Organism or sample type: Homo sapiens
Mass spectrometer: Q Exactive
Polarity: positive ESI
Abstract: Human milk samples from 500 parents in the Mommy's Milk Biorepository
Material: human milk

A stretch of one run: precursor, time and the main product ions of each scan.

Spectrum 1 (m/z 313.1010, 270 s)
313.1009/1000; 214.0323/158; 213.0240/154; 235.0868/140; 231.0349/138; 268.2636/113; 135.0802/88; 209.0176/69; 149.0452/67; 71.0496/65; 103.0393/64; 231.1139/64

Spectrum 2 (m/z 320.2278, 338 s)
320.2280/1000; 257.1425/228; 275.1532/220; 57.0704/213; 184.8893/206; 95.0857/170; 80.9479/137; 90.9767/128; 69.0702/115; 71.0858/104; 81.0702/103; 89.0599/100; 166.8203/85; 107.0857/83; 165.0677/82; 177.7854/81; 109.1014/78; 65.0501/70
